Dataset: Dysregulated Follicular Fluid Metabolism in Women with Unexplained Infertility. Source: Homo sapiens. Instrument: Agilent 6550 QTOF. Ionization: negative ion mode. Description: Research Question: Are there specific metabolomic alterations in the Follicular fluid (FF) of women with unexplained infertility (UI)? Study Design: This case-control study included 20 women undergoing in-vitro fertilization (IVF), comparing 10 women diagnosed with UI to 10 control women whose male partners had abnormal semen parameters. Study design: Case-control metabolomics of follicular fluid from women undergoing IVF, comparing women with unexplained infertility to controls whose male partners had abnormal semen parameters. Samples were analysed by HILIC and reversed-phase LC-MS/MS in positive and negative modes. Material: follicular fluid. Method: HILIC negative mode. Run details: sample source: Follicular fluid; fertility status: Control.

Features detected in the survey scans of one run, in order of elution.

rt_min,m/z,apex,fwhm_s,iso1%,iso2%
19.17,189.869,4.9e2,29,-,-
19.23,356.990,9.0e2,103,-,-
19.23,165.839,8.2e2,90,-,-
19.23,522.134,4.1e2,25,-,-
19.23,231.870,3.4e2,12,-,-
19.24,187.872,6.8e2,30,-,-
19.24,182.951,4.2e2,10,-,-
19.26,181.837,6.4e2,26,-,-
19.26,315.834,4.9e2,17,-,-
19.26,134.893,4.3e2,10,-,-
19.26,453.075,4.1e2,9,-,-
19.26,343.068,3.8e2,8,-,-
19.30,132.029,9.0e2,12,-,-
19.31,170.893,6.2e2,16,-,-
19.31,203.838,4.5e2,11,-,-
19.31,170.989,3.9e2,12,-,-
19.31,163.004,3.4e2,8,-,-
19.33,232.927,3.6e2,8,-,-
19.35,217.864,7.1e2,7,-,-
19.35,154.973,6.7e2,18,-,-
19.35,111.007,6.1e2,20,-,-
19.36,228.960,4.5e2,13,-,-
19.38,208.866,7.7e2,72,-,-
19.40,196.942,8.1e2,47,-,-
19.40,230.849,7.0e2,61,-,-
19.40,315.830,5.8e2,11,-,-
19.40,150.887,5.2e2,58,-,-
19.40,361.009,4.7e2,10,-,-
19.40,206.973,4.6e2,29,-,-
19.40,363.008,4.4e2,13,-,-
19.40,110.906,4.1e2,30,-,-
19.41,425.081,6.0e2,14,-,-
19.41,265.850,6.0e2,12,-,-
19.41,138.919,5.9e2,30,-,-
19.41,229.874,4.6e2,15,-,-
19.41,128.035,3.1e2,9,-,-
19.43,202.107,4.1e2,11,-,-
19.43,319.021,3.9e2,19,-,-
19.43,116.907,2.7e2,8,-,-
19.45,134.893,5.0e2,12,-,-
